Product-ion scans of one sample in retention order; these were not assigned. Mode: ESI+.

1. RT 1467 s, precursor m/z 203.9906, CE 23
mz[203.9906]=100.00
mz[202.0897]=27.81
mz[94.0874]=15.63
mz[88.9780]=17.43

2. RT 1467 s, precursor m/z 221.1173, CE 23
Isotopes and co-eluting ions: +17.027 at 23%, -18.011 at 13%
mz[221.1172]=100.00
mz[202.0660]=8.49
mz[176.0862]=3.79
mz[175.1110]=3.87
mz[147.8703]=4.07
mz[90.9766]=21.50
mz[88.9781]=4.98
mz[81.9250]=3.77
mz[50.0355]=3.76

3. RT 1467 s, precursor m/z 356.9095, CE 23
mz[276.7896]=94.52
mz[188.0896]=85.10
mz[130.9911]=89.38
mz[120.0170]=100.00
mz[74.8887]=86.42

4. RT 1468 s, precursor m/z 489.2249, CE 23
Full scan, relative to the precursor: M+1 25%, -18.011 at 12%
mz[343.1010]=87.89
mz[247.7893]=98.73
mz[124.0651]=100.00
mz[98.1250]=98.88

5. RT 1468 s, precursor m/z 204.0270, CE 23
mz[204.0267]=100.00
mz[88.9783]=10.53

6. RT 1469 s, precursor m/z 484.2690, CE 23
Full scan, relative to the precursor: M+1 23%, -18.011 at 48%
mz[484.2752]=78.47
mz[314.2447]=23.75
mz[261.8251]=20.51
mz[228.9657]=100.00
mz[219.2038]=21.40
mz[87.9227]=21.69
mz[74.0619]=23.29

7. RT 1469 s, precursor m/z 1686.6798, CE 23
mz[1582.2987]=89.16
mz[1208.7914]=90.87
mz[1200.8926]=93.85
mz[1175.2433]=92.24
mz[943.2338]=86.87
mz[612.9185]=77.88
mz[237.4024]=83.40
mz[228.9732]=100.00
mz[205.2267]=77.25

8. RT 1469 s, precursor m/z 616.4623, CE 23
mz[598.9396]=85.45
mz[541.5068]=92.19
mz[534.5729]=100.00
mz[515.3860]=77.54
mz[506.8195]=80.32
mz[333.1226]=82.57
mz[233.1858]=82.91
mz[223.8536]=80.66
mz[202.9989]=88.18
mz[189.8332]=79.35
mz[176.0130]=94.09

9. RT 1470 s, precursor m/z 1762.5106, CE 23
mz[1189.4435]=26.29
mz[205.6157]=22.03
mz[203.0843]=42.02
mz[202.0783]=100.00
mz[167.7597]=24.08
mz[167.4950]=23.61

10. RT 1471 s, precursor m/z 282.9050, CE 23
mz[202.9202]=14.56
mz[202.0779]=100.00
mz[183.0504]=14.82
mz[96.0468]=14.67
mz[90.0430]=14.44
mz[55.8937]=15.64
mz[54.9777]=13.44

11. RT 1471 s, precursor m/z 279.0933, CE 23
mz[279.0936]=100.00
mz[203.0834]=7.07
mz[202.0780]=40.75
mz[145.9218]=6.17
mz[90.0359]=7.75

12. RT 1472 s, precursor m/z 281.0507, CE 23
mz[281.0511]=42.60
mz[202.0779]=100.00
mz[92.0938]=14.65
mz[87.0726]=13.87

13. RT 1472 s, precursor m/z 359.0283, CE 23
mz[203.0828]=14.71
mz[202.0778]=100.00
mz[202.0682]=16.35
mz[105.9728]=13.44
mz[88.9783]=23.56
mz[83.9276]=14.88

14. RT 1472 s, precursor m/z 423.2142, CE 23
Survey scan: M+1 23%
mz[423.2143]=100.00
mz[278.1579]=6.92
mz[228.9709]=6.04
mz[228.9571]=6.44
mz[202.0778]=40.33
mz[193.8967]=5.84
mz[134.1547]=6.24
mz[132.8669]=6.14
mz[88.9265]=5.62
mz[85.0983]=6.27

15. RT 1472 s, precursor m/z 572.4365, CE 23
mz[228.9720]=52.25
mz[203.0819]=12.73
mz[202.0776]=100.00
mz[168.0823]=14.17
mz[166.9887]=13.79
mz[137.8891]=15.22
mz[100.1236]=13.79
mz[95.0915]=14.42
mz[75.9690]=14.01

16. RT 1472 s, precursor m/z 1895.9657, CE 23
mz[1680.8834]=23.02
mz[1189.1761]=21.40
mz[885.9308]=18.65
mz[790.6420]=16.71
mz[784.8898]=23.21
mz[710.4941]=17.93
mz[618.7897]=16.31
mz[367.1549]=16.50
mz[252.2317]=17.59
mz[230.5003]=17.59
mz[207.1079]=19.01
mz[206.3270]=21.61
mz[202.0779]=100.00
mz[178.8692]=17.05
mz[175.6226]=15.64

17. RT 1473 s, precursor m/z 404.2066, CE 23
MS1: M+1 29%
mz[185.5833]=100.00
mz[148.3862]=91.55
mz[144.3829]=79.74
mz[125.7231]=76.07
mz[115.6648]=81.01
mz[115.6001]=85.35
mz[90.3639]=81.59
mz[73.4983]=87.40
mz[59.0508]=91.26
mz[56.1331]=88.72
mz[53.7197]=86.33

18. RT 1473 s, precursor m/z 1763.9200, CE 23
mz[1360.6155]=39.09
mz[1318.2653]=36.94
mz[623.3403]=32.01
mz[335.7687]=31.62
mz[306.6635]=30.66
mz[228.9772]=55.42
mz[228.9618]=100.00
mz[203.7579]=27.49
mz[189.2802]=27.98
mz[179.6998]=31.08
mz[170.6222]=27.05

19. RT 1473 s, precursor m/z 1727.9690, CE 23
mz[1474.3646]=100.00
mz[1296.4827]=81.98
mz[992.3999]=95.61
mz[986.5077]=92.24
mz[960.4370]=95.17
mz[264.4203]=82.62
mz[153.1902]=74.56

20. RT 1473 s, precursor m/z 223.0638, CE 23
mz[223.0635]=100.00
mz[158.9144]=20.52
mz[102.9705]=15.64
mz[77.0968]=15.27

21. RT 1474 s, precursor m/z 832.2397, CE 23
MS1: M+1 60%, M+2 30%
mz[703.4760]=9.77
mz[585.5584]=9.16
mz[429.0877]=10.87
mz[415.0374]=15.66
mz[355.0700]=100.00
mz[299.0622]=34.28
mz[281.0524]=15.98
mz[100.0832]=8.48
mz[92.0271]=8.80
mz[88.9786]=10.27

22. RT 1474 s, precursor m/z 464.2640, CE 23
mz[432.3879]=86.62
mz[410.8887]=96.88
mz[319.3687]=100.00
mz[243.9996]=86.96
mz[242.2651]=92.68

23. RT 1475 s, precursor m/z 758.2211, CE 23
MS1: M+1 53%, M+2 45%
mz[758.2191]=7.86
mz[558.8978]=4.16
mz[503.1073]=53.91
mz[481.0235]=4.78
mz[429.0886]=55.08
mz[415.0369]=40.26
mz[359.0285]=39.53
mz[355.0695]=47.97
mz[341.0189]=7.24
mz[299.0617]=100.00
mz[295.1035]=7.83
mz[281.0511]=34.40
mz[239.0956]=14.78
mz[227.8136]=5.03
mz[225.0434]=9.35
mz[221.0847]=18.71
mz[184.1326]=4.09
mz[167.0555]=9.57
mz[149.0450]=10.03
mz[80.9938]=3.92

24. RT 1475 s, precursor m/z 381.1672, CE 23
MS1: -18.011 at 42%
mz[381.1671]=100.00
mz[288.2246]=5.75
mz[88.9783]=7.47
mz[72.9592]=5.80
mz[62.9142]=6.25

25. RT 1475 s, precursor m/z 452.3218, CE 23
mz[315.6689]=24.74
mz[292.2501]=23.88
mz[246.7513]=29.86
mz[228.9620]=100.00
mz[218.1143]=29.37
mz[147.9536]=25.42
mz[58.9656]=23.83

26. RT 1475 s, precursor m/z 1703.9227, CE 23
mz[815.4457]=20.58
mz[703.4093]=24.34
mz[625.0469]=19.81
mz[572.3282]=21.56
mz[322.1493]=23.12
mz[268.6132]=20.15
mz[267.0843]=21.63
mz[228.9664]=100.00
mz[199.9115]=21.63

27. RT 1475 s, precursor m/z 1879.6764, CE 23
mz[1602.6984]=75.83
mz[1174.6881]=77.73
mz[726.6683]=81.84
mz[595.9588]=73.39
mz[468.6798]=100.00
mz[413.2289]=75.29
mz[326.4321]=83.79
mz[298.7415]=79.44
mz[264.7910]=79.05

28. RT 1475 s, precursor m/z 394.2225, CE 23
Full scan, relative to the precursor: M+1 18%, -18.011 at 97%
mz[328.9775]=97.90
mz[115.8607]=92.29
mz[100.8970]=91.16
mz[98.0713]=100.00
mz[66.0454]=81.54

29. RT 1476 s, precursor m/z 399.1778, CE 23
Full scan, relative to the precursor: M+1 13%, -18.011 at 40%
mz[399.1776]=100.00
mz[274.3304]=2.23
mz[236.2228]=1.92
mz[228.9694]=3.34
mz[207.8267]=1.90
mz[136.8711]=2.00
mz[65.0265]=1.99
mz[59.9393]=2.22

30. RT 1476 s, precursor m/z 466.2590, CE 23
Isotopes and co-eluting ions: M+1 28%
mz[228.9699]=100.00
mz[189.8955]=26.42
mz[80.8977]=31.76
mz[57.9206]=24.74

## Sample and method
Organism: Homo sapiens
Acquired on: Thermo Orbitrap Exploris 240
Preparation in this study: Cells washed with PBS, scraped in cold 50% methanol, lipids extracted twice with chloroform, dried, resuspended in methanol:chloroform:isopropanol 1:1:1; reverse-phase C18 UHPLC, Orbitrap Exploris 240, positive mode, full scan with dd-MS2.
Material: cultured fibroblast cells
Treatment: HCMV infection (TB40/E-GFP)
Time: 72 hours post infection
Strain: HFF-hTERT fibroblasts
Sample: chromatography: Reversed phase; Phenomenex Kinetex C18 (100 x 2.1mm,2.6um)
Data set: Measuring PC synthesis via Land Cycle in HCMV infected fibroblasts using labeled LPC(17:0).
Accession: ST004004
